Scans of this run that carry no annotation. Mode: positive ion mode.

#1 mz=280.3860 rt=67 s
high: m/z 180.029
mid: m/z 181.993	153.044
low: m/z 262.120	261.225	148.068	149.986	154.006	248.157	120.021	138.066	252.113	135.074	189.012

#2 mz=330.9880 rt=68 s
high: m/z 313.171
mid: m/z 295.207	311.164	312.163	189.137	191.142
low: m/z 253.119	293.129	255.041	277.143	221.087	273.108	257.071	187.064

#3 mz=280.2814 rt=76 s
high: m/z 180.025
mid: m/z 182.083
low: m/z 153.046	252.107	261.085	148.078	263.010	261.997	253.111	248.118	220.078	249.156	265.928	154.017

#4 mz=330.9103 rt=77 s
high: m/z 313.182
mid: m/z 311.147	295.142	189.132	237.104	312.251	275.119
low: m/z 187.117	293.101	191.082	255.116	269.084	221.079	253.071

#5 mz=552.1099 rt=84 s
high: m/z 387.034	535.081	385.959	310.121	533.219	388.033	477.275	520.178
mid: m/z 424.990	499.349	342.040	510.731	534.086	542.534

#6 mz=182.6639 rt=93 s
high: m/z 163.009
mid: m/z 123.047	153.081	139.050	107.074	164.024	113.006	135.105	137.059	139.897
low: m/z 125.141	136.052	151.098

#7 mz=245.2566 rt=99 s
high: m/z 120.120	217.017
mid: m/z 215.099	226.069	202.032	225.102	226.919	189.056	217.181	197.022	183.127	227.114	200.084	186.147

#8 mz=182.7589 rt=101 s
high: m/z 141.863	163.009	123.154	121.081	152.978
mid: m/z 142.928	135.928	157.865	137.022	113.032	140.991	117.084	154.089

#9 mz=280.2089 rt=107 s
high: m/z 180.023
mid: m/z 182.050	153.002
low: m/z 262.105	252.008	261.016	148.065	181.097	136.028	149.992	249.126	230.995	260.063	230.007

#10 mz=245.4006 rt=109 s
high: m/z 120.053	217.093
mid: m/z 226.864	186.192	225.966	227.907	227.177	199.090	172.022	202.013
low: m/z 113.110	200.239	215.059	205.897

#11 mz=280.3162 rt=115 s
high: m/z 180.024
mid: m/z 182.025	153.063	262.112	252.085
low: m/z 261.137	248.126	230.102	219.127	148.055	154.040	248.982	263.049	221.153

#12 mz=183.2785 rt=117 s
high: m/z 163.057	123.038
mid: m/z 153.038	164.017	135.114	164.992
low: m/z 139.077	143.959	168.929	149.928	139.916	155.115	150.970	149.007

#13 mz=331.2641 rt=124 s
high: m/z 313.185
mid: m/z 295.154	300.076	311.174	314.161
low: m/z 189.113	237.167	312.089	191.152	187.032	221.079	156.090	293.160	145.129

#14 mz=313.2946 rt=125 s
high: m/z 295.139	294.073	253.123
mid: m/z 257.243	163.133	123.096	281.064	293.040	267.213	219.273	297.962	295.995	299.924	308.170

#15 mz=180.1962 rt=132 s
high: m/z 119.985	158.859	160.885	159.888	123.021
mid: m/z 177.785	151.129

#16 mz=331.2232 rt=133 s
high: m/z 313.213
mid: m/z 295.135	311.129	312.156	189.112	300.056	314.127	156.036
low: m/z 191.140	293.147	187.101	284.096	221.106	223.117

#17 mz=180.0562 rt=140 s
high: m/z 159.961
mid: m/z 152.992	158.876	150.928	137.928	147.898	160.928	132.084	137.116

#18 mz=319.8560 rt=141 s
high: m/z 290.070
mid: m/z 301.129	161.955	300.032	190.003	283.055	302.133	286.867	317.909	307.973
low: m/z 291.081	285.871	269.130	153.029

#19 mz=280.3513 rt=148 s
high: m/z 179.996
mid: m/z 182.040	153.088	261.079
low: m/z 249.100	248.059	262.126	243.073	252.091	181.119	138.041	237.944	230.016	136.970

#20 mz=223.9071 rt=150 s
high: m/z 178.130	205.025
mid: m/z 164.990	206.098	181.981	221.875	195.021	181.078	139.073	203.871	119.022	164.025	162.994	195.241

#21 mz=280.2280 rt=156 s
high: m/z 180.022
mid: m/z 182.033	261.142	153.016
low: m/z 249.120	262.069	247.970	252.253	123.075	154.035	233.108	188.091	263.078	230.046

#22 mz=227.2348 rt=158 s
high: m/z 209.065	167.064	183.014
mid: m/z 207.029	191.101	208.161	149.162	183.995	211.002	168.087	108.939	193.084	181.157	123.042

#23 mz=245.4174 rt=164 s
high: m/z 120.064	217.089
mid: m/z 159.117	225.029	215.063	200.175	228.099	201.004	227.088	211.941	217.255	197.083	225.954	173.107

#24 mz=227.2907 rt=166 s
high: m/z 167.000	209.107	183.014	207.046
mid: m/z 165.033	208.050	180.014	209.910	195.055	163.991	137.046	175.959
low: m/z 122.996	170.022

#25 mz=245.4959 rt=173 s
high: m/z 120.109	217.047	159.097	226.917
mid: m/z 200.088	226.181	217.201	131.056	227.119	228.114	198.086	189.010	175.123	198.898

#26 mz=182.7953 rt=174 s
high: m/z 141.928
mid: m/z 123.073	119.087	154.050	163.027	122.846	163.928	120.960	149.022

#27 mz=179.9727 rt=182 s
high: m/z 159.947
mid: m/z 138.051	138.959	162.052	150.897	147.993
low: m/z 150.035	109.114

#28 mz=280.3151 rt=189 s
high: m/z 180.010
mid: m/z 261.048	182.071	262.097	153.030
low: m/z 248.077	151.060	148.003	120.029	260.151	230.033	161.052	137.025	205.010

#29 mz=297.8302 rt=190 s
high: m/z 280.047	180.009
mid: m/z 279.049	278.090
low: m/z 182.135	153.050	137.050	250.063	279.316	248.086	249.023	251.986	235.157	227.249

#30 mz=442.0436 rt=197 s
high: m/z 423.996
mid: m/z 424.985	405.990
low: m/z 422.049	425.954	406.970	323.965	423.015

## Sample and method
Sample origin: Fungi
Mass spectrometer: amaZon X
Preparation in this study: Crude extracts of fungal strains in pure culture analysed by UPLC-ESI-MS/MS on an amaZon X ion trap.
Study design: Crude extracts of many fungal strains isolated from plant root endosphere were profiled by UPLC-ESI-MS/MS for chemotaxonomy. Each run is a different strain in pure culture.
Setting: root endosphere isolate
Material: crude extract of pure fungal culture
Method: UPLC-ESI-MS/MS, amaZon X
Title: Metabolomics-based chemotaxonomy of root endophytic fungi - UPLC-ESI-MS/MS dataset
